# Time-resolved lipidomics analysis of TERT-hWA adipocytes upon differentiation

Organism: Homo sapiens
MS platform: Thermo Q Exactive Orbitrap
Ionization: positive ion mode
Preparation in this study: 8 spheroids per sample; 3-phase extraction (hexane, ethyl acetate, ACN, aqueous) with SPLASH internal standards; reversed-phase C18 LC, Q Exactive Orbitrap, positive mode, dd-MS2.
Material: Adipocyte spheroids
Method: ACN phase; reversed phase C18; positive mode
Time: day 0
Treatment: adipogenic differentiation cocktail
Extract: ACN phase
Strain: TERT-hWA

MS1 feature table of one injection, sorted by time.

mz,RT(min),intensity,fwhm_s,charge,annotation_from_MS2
352.8976,0.76,1.3e7,8,-,
342.8688,0.76,1.2e7,8,-,
410.8564,0.76,9.3e6,8,-,
402.8246,0.76,8.4e6,8,-,
284.9103,0.76,8.3e6,8,-,
274.8815,0.76,8.1e6,8,-,
344.8659,0.76,7.7e6,8,-,
261.1311,0.76,7.7e6,8,-,
420.8853,0.76,7.4e6,10,-,
294.9391,0.76,6.5e6,8,-,
362.9265,0.76,6.2e6,8,1,
412.8534,0.76,5.9e6,10,-,
478.8441,0.76,5.4e6,10,-,
276.8786,0.76,5.3e6,8,-,
305.1572,0.76,4.8e6,8,-,
354.8946,0.76,4.3e6,8,-,
488.8729,0.76,3.7e6,10,-,
430.9143,0.76,3.4e6,10,-,
480.8411,0.76,3.4e6,10,-,
286.9073,0.76,2.9e6,8,-,
404.8216,0.76,2.6e6,10,-,
546.8315,0.76,2.4e6,10,-,
422.8820,0.76,2.3e6,10,-,
349.1834,0.76,2.0e6,8,-,
548.8286,0.76,1.9e6,10,-,
556.8605,0.76,1.6e6,10,-,
614.8188,0.76,1.5e6,10,-,
498.9017,0.76,1.4e6,10,-,
393.2097,0.76,1.2e6,8,-,
490.8697,0.76,1.1e6,10,-,
437.2363,0.76,9.0e5,8,-,
520.3333,0.76,5.8e5,11,-,
564.3599,0.76,4.0e5,11,-,
608.3860,0.76,3.5e5,8,-,
262.2015,0.76,3.1e5,8,-,
310.2226,0.76,3.0e5,16,-,
275.1105,0.76,2.5e5,11,-,
355.2822,0.76,1.7e5,11,-,
300.2019,0.81,1.4e6,11,-,
289.1261,0.81,1.1e6,8,-,
344.2281,0.81,1.1e6,11,-,
388.2544,0.81,8.5e5,11,-,
256.1757,0.81,7.4e5,11,-,
432.2809,0.81,7.2e5,11,-,
476.3072,0.81,6.4e5,11,-,
363.1992,0.81,5.2e5,8,-,
283.1753,0.81,5.1e5,11,-,
259.1156,0.81,4.4e5,11,-,
378.9006,0.81,3.6e5,10,-,
310.9130,0.81,3.1e5,10,-,
457.2777,0.81,2.4e5,16,-,
273.1675,0.85,3.3e6,8,1,
321.1311,0.85,3.2e6,11,1,
299.1492,0.85,1.6e6,8,-,C15H23O6+
367.1326,0.85,1.1e6,8,-,
257.1362,0.85,7.7e5,13,-,
316.1756,0.85,6.7e5,16,-,
337.1050,0.85,6.7e5,8,-,
301.1412,0.85,5.8e5,21,1,
283.1519,0.85,5.1e5,16,-,
259.1518,0.85,3.7e5,13,-,
344.2073,0.85,3.6e5,19,-,
335.1255,0.85,3.6e5,21,1,
251.1258,0.85,3.5e5,13,-,
284.2070,0.85,3.0e5,16,-,
309.1674,0.85,2.6e5,11,-,
303.1780,0.85,2.6e5,8,-,
351.0996,0.85,2.5e5,27,-,
255.1207,0.85,2.2e5,16,-,
295.1524,0.85,2.0e5,24,-,
253.1413,0.85,1.9e5,19,-,
298.1864,0.85,1.8e5,8,-,
299.1105,0.90,1.7e6,11,-,
269.1362,0.90,1.6e6,11,-,
267.1570,0.90,1.6e6,11,-,
251.1856,0.90,1.3e6,11,-,C12H27O5+
257.2226,0.90,1.2e6,11,-,
331.2094,0.90,9.0e5,11,-,
255.1570,0.90,7.1e5,16,-,
285.1675,0.90,5.4e5,11,-,
268.2122,0.90,5.3e5,16,-,
252.2173,0.90,4.9e5,16,-,
384.2960,0.90,3.8e5,8,-,
300.1421,0.90,3.8e5,8,-,
277.1285,0.90,3.6e5,16,-,C12H21O7+
315.1781,0.90,3.4e5,16,-,
309.2275,0.90,3.2e5,16,-,C15H33O6+
266.1730,0.90,2.9e5,11,-,
315.0844,0.90,2.9e5,8,-,
265.1414,0.90,2.9e5,16,-,
326.2540,0.90,2.5e5,8,-,
271.1519,0.90,2.3e5,11,-,
293.1727,0.90,2.0e5,14,-,
284.9615,0.90,1.8e5,16,-,
294.1550,0.90,1.7e5,19,-,
261.1103,0.94,2.4e6,11,1,
265.1889,0.94,2.3e6,8,-,
451.1650,0.94,1.0e6,11,-,
468.1918,0.94,9.1e5,11,-,
473.1472,0.94,4.5e5,11,-,
330.1525,0.94,3.1e5,8,-,
377.2301,0.94,2.3e5,11,-,
299.2695,0.99,1.8e6,8,-,C17H35N2O2+
279.0936,0.99,6.7e5,8,-,
262.2379,0.99,2.5e5,8,-,
277.1777,1.03,9.3e5,11,-,
379.2458,1.03,6.4e5,13,-,C20H36NaO5+
317.1361,1.03,3.2e5,8,-,
272.1858,1.03,3.0e5,14,-,
299.1831,1.03,2.8e5,16,-,
300.2169,1.03,2.2e5,14,-,
437.1938,1.08,3.6e6,13,1,
453.1680,1.08,3.5e6,11,1,
318.1913,1.08,1.9e6,11,-,C15H28NO6+
327.0083,1.08,1.8e6,11,-,
329.0052,1.08,1.8e6,11,1,
372.0662,1.08,1.2e6,11,-,
374.0632,1.08,1.2e6,11,-,
323.1467,1.08,7.2e5,11,-,
375.3371,1.08,6.0e5,8,-,C24H43N2O+
346.2226,1.08,5.8e5,11,-,
300.2536,1.08,4.7e5,11,-,
301.1647,1.08,3.7e5,14,-,
258.2067,1.08,2.1e5,16,-,
340.2119,1.08,1.8e5,11,-,
460.2698,1.12,3.2e7,11,1,C26H38NO6+
432.2386,1.12,2.4e7,11,1,
415.2119,1.12,1.2e7,11,1,
486.2662,1.12,2.0e6,8,1,
446.2541,1.12,9.1e5,11,1,C25H36NO6+
485.2700,1.12,5.0e5,8,-,
488.3009,1.12,4.0e5,11,-,
474.2849,1.12,3.7e5,11,-,
271.1882,1.12,3.6e5,11,-,
281.1385,1.12,2.7e5,13,-,C15H21O5+
502.3166,1.12,2.5e5,11,-,
516.3331,1.12,2.1e5,11,-,
503.3107,1.12,1.9e5,11,-,
311.1849,1.12,1.8e5,13,-,
337.1047,1.17,1.2e6,11,-,
266.2328,1.17,1.8e5,11,-,C13H32NO4+
321.2426,1.21,7.0e5,14,1,C20H33O3+
361.2350,1.21,4.8e5,16,-,
338.2691,1.21,2.3e5,13,-,
356.2796,1.21,2.0e5,16,-,
432.2514,1.26,1.7e7,11,1,
387.1934,1.26,8.8e6,11,1,
404.2200,1.26,5.5e6,11,1,
409.1754,1.26,5.3e6,11,1,
425.1494,1.26,2.2e6,11,1,
458.2476,1.26,7.1e5,8,1,
343.2957,1.26,6.0e5,13,1,C19H39N2O3+
418.2354,1.26,4.2e5,8,-,
450.2021,1.26,3.8e5,8,-,
324.2747,1.26,3.0e5,11,-,C16H38NO5+
488.3145,1.26,3.0e5,8,-,
307.2480,1.26,2.9e5,8,-,C16H35O5+
475.2930,1.26,1.7e5,13,-,
290.2692,1.30,6.8e5,13,1,
272.2586,1.30,6.3e5,13,1,C16H34NO2+
271.1695,1.30,3.4e5,11,-,
257.0997,1.30,2.0e5,8,-,
365.2779,1.30,1.9e5,11,-,C19H38N2O3 [M+Na]+
354.2852,1.34,9.7e6,11,1,C17H40NO6+
372.1362,1.34,2.0e6,8,1,
327.0782,1.34,1.5e6,11,1,
382.3166,1.34,9.9e5,8,1,
344.1050,1.34,3.7e5,8,-,
304.3002,1.44,4.7e5,11,1,C21H38N [M]+
360.3111,1.44,3.3e5,13,1,
332.2797,1.44,2.6e5,13,1,
320.2070,1.48,2.2e6,11,1,
348.2383,1.48,1.8e6,11,1,
325.1624,1.48,8.0e5,11,1,
341.1364,1.48,5.2e5,11,-,
294.2067,1.52,2.3e6,11,-,C17H28NO3+
322.2379,1.52,2.3e6,11,-,
388.2122,1.52,1.4e6,11,1,
343.1543,1.52,5.9e5,11,-,
360.1808,1.52,5.5e5,11,-,
365.1363,1.52,4.7e5,11,1,
311.1833,1.57,2.8e5,16,-,
386.1518,1.57,2.4e5,13,-,C21H25NO4P+
267.1957,1.61,1.1e6,8,1,C16H27O3+
313.2850,1.61,1.0e6,11,1,C18H37N2O2+
312.2535,1.61,4.9e5,11,-,
265.2164,1.61,2.5e5,11,-,C17H29O2+
358.3426,1.61,2.1e5,11,-,
358.2016,1.66,5.2e7,11,1,C21H28NO4+
313.1435,1.66,3.7e7,8,1,
335.1255,1.66,1.4e7,8,1,
351.0997,1.66,6.9e6,8,1,
330.1702,1.66,1.2e6,8,1,C19H24NO4+
344.1859,1.66,6.1e5,11,1,C20H26NO4+
386.2328,1.66,2.6e5,8,-,
357.1477,1.66,1.9e5,13,-,
358.1832,1.70,3.4e5,8,-,
313.1246,1.70,2.0e5,11,-,
463.3435,1.84,2.6e5,19,2,
533.3846,1.84,2.1e5,11,-,
548.3472,1.84,2.0e5,8,-,
504.3208,1.84,2.0e5,8,-,
485.3567,1.84,1.9e5,11,2,
460.2944,1.84,1.9e5,11,-,
279.1594,1.88,1.3e7,11,1,C16H23O4+
324.2172,1.88,1.0e7,11,1,C18H30NO4+
301.1414,1.88,4.5e6,11,1,
267.1723,1.88,4.1e6,11,1,C12H28O4P+
312.2302,1.88,1.5e6,11,1,
317.1154,1.88,5.8e5,11,-,
441.3304,1.88,2.8e5,19,-,
406.2804,1.92,6.5e6,11,1,
383.2044,1.92,3.3e6,11,1,C18H32NaO7+
378.2491,1.92,2.1e6,11,-,
361.2223,1.92,2.1e6,11,-,Tributyl citrate; C18H32O7 [M+H]+
371.3272,1.92,5.5e5,11,-,C21H43N2O3+
259.1908,1.92,4.0e5,11,-,
399.1785,1.92,3.6e5,11,-,
304.2486,1.92,3.5e5,11,-,
419.3170,1.92,3.0e5,13,2,
820.6002,1.92,1.8e5,11,-,
399.2512,1.97,1.2e6,11,1,C18H40O7P+
273.1852,1.97,7.4e5,11,1,
444.3093,1.97,4.6e5,11,-,
300.2901,1.97,4.2e5,16,1,
318.2431,1.97,4.1e5,11,1,
776.5740,1.97,3.6e5,13,1,
732.5478,2.01,5.1e5,13,1,
570.4224,2.06,1.8e5,11,-,C28H60NO10+
414.1834,2.10,7.4e5,13,1,
688.5214,2.10,7.4e5,14,1,
369.1254,2.10,3.8e5,13,1,C21H22O4P+
352.3061,2.10,3.0e5,16,1,C18H42NO5+
526.3960,2.10,2.7e5,11,1,C26H56NO9+
426.3220,2.10,1.8e5,11,-,
386.1519,2.10,1.8e5,13,-,
644.4952,2.15,1.0e6,11,1,
482.3696,2.15,3.3e5,13,-,C24H52NO8+
322.2955,2.15,2.4e5,16,1,
332.3314,2.15,1.9e5,13,-,
600.4689,2.19,1.5e6,11,1,
308.2798,2.19,8.8e5,13,1,
291.2533,2.19,5.1e5,11,1,
336.3110,2.19,5.0e5,16,1,
678.4796,2.19,3.4e5,13,1,
556.4427,2.24,1.8e6,13,1,
438.3433,2.24,3.8e5,11,1,C22H48NO7+
434.1703,2.24,3.3e5,8,-,
329.2112,2.24,2.9e5,11,-,
374.2693,2.24,2.7e5,8,-,
389.1122,2.24,2.3e5,8,-,
348.2383,2.28,6.4e5,11,-,
376.2697,2.28,6.1e5,11,-,
634.4532,2.28,6.1e5,11,1,
292.2849,2.28,3.8e5,19,1,
394.3169,2.28,3.3e5,13,-,
353.1938,2.28,2.8e5,8,-,
264.2536,2.28,2.5e5,13,-,C14H34NO3+
269.2091,2.28,1.9e5,13,-,
422.3482,2.28,1.7e5,11,-,
512.4164,2.33,2.1e6,11,1,C26H58NO8+
590.4269,2.33,8.9e5,11,1,
468.3902,2.37,2.3e6,13,1,
448.2911,2.37,1.7e6,11,1,
546.4009,2.37,1.1e6,13,1,C29H56NO8+
403.2331,2.37,1.0e6,11,1,
425.2151,2.37,8.1e5,11,1,
378.3218,2.37,1.8e5,11,-,
424.3638,2.46,2.3e6,11,1,
502.3745,2.46,1.6e6,11,1,
373.2377,2.50,5.8e5,11,1,
502.2937,2.50,1.9e5,13,-,
441.3306,2.50,1.8e5,11,-,
380.3374,2.55,1.8e6,11,1,
458.3482,2.55,1.7e6,13,1,
408.3689,2.55,4.2e5,16,-,
486.3796,2.55,2.5e5,13,-,
363.3107,2.55,2.3e5,11,-,
419.3169,2.55,1.9e5,11,-,
414.3219,2.59,1.5e6,11,1,
326.3784,2.59,5.1e5,16,1,
442.3533,2.59,4.2e5,11,1,
776.5738,2.59,2.5e5,13,-,
353.2667,2.59,1.9e5,11,-,
314.3420,2.64,1.2e6,10,1,
336.3110,2.64,1.2e6,13,1,C18H42NO4+
364.3424,2.64,5.6e5,13,1,
319.2846,2.64,2.3e5,13,1,
370.2955,2.68,8.8e5,10,1,C21H40NO4+
482.3250,2.68,7.1e5,16,1,
398.3270,2.68,5.6e5,10,1,
732.5478,2.68,3.0e5,10,1,
343.2035,2.72,6.0e5,10,1,C18H32O4P+
284.3315,2.72,5.1e5,18,1,
388.2616,2.72,5.0e5,10,1,
688.5215,2.72,4.5e5,10,1,
320.3163,2.72,3.8e5,16,1,
331.2245,2.72,3.2e5,13,1,
354.3006,2.72,3.0e5,13,-,
326.2692,2.72,2.7e5,13,1,C19H36NO3+
644.4953,2.77,5.7e5,13,1,
600.4691,2.85,7.7e5,11,1,Polidocanol; C30H62O10 [M+NH4]+
408.2304,2.94,1.1e6,11,1,
556.4428,2.94,9.5e5,13,1,
251.0471,2.94,4.9e5,13,1,
363.1723,2.94,3.0e5,11,1,
408.3325,2.94,1.7e5,13,-,
512.4166,2.99,1.3e6,14,1,C26H58NO8+
402.3584,2.99,5.0e5,14,1,
468.3902,3.08,1.6e6,11,1,C24H54NO7+
399.3586,3.08,2.5e5,11,-,
364.3059,3.08,1.9e5,13,-,
407.2698,3.12,2.5e5,8,-,
424.3638,3.17,1.6e6,11,1,
530.3488,3.17,3.1e5,11,-,
380.3373,3.26,1.6e6,11,1,
508.1894,3.26,4.8e5,11,1,
480.1579,3.26,3.5e5,13,1,
363.3106,3.26,2.5e5,11,-,
463.1314,3.26,2.3e5,11,1,
496.3404,3.30,8.4e5,16,1,LPC 16:0; C24H50NO7P [M+H]+
334.3317,3.30,3.6e5,75,1,
289.2739,3.30,2.8e5,69,1,
306.3005,3.34,3.7e5,59,-,
529.3999,3.39,4.1e7,16,1,
528.3939,3.39,2.6e6,16,-,
551.3816,3.39,2.5e6,16,1,
336.3109,3.39,1.6e6,11,1,C18H42NO4+
376.2695,3.39,1.3e6,11,1,C19H38NO6+
404.3009,3.39,9.9e5,11,-,
522.3564,3.39,7.9e5,13,1,LPC 18:1; C26H52NO7P [M+H]+
364.3422,3.39,7.2e5,13,1,
381.2249,3.39,5.7e5,11,-,
482.4058,3.39,5.4e5,72,-,
319.2844,3.39,5.4e5,11,-,
619.3691,3.39,3.1e5,16,1,
397.1991,3.39,2.5e5,8,-,
550.3755,3.39,1.9e5,11,-,
374.3031,3.39,1.7e5,13,-,
350.3267,3.43,5.6e5,80,1,C19H44NO4+
378.3581,3.43,2.2e5,85,-,
487.3529,3.48,2.2e6,11,1,
275.2583,3.48,1.0e6,11,1,
292.2847,3.48,9.3e5,11,1,
320.3161,3.48,8.4e5,11,1,
297.2406,3.48,4.0e5,11,1,
359.2217,3.52,4.0e6,11,1,C22H31O4+
404.2799,3.52,1.3e6,11,1,
438.3794,3.52,6.3e5,82,-,C23H52NO6+
636.4239,3.52,3.9e5,21,1,
420.3324,3.52,2.2e5,11,-,
315.2320,3.57,1.1e6,11,-,
394.3532,3.61,5.8e5,91,1,C21H48NO5+
654.3325,3.66,1.1e6,11,1,
682.3638,3.66,1.1e6,11,1,
360.3110,3.66,8.0e5,11,1,
315.2531,3.66,5.5e5,11,1,Dibutyl sebacate; C18H34O4 [M+H]+
332.2797,3.66,3.6e5,11,-,
535.3060,3.66,3.4e5,11,-,
337.2351,3.66,2.7e5,11,-,
659.2876,3.66,2.5e5,11,-,
517.2955,3.66,2.0e5,11,-,
637.3054,3.66,1.8e5,11,-,
380.2798,3.70,1.7e5,13,-,
336.1282,3.79,3.0e5,13,-,
342.3733,3.84,3.8e5,13,1,
312.3627,3.93,2.1e5,107,1,
432.3324,3.97,3.0e7,11,1,
418.3167,3.97,5.9e5,11,1,
672.5264,3.97,2.1e5,13,1,
404.2795,3.97,2.1e5,11,-,
460.3634,3.97,1.9e5,11,-,
446.3477,3.97,1.7e5,11,-,
404.3012,4.01,3.5e7,11,1,C21H42NO6+
409.2563,4.01,1.5e7,11,1,
425.2304,4.01,4.2e6,11,1,
499.3424,4.01,3.8e6,11,1,C31H47O5+
544.4003,4.01,3.3e6,11,1,
271.1905,4.01,2.8e6,11,1,C15H27O4+
481.3317,4.01,7.3e5,11,1,C31H45O4+
521.3245,4.01,7.0e5,11,1,
628.5000,4.01,3.4e5,13,1,C32H70NO10+
432.3633,4.01,1.7e5,11,-,
470.3250,4.06,2.7e5,11,-,
711.5060,4.06,2.1e5,11,2,
367.2271,4.10,2.2e6,11,1,C24H31O3+
412.2850,4.10,9.3e5,18,-,
374.2693,4.10,6.0e5,8,1,
584.4739,4.10,4.4e5,13,1,
402.3008,4.10,4.0e5,8,-,
689.4931,4.15,2.5e5,10,2,
667.4797,4.19,3.6e5,10,2,
540.4478,4.23,5.3e5,13,1,
645.4667,4.23,4.3e5,11,2,
430.3898,4.23,3.5e5,13,1,
623.4534,4.28,4.8e5,11,2,
496.4215,4.32,6.2e5,16,1,C26H58NO7+
546.3434,4.32,2.5e5,11,-,
554.1768,4.37,7.3e5,13,1,
601.4404,4.37,5.7e5,11,2,
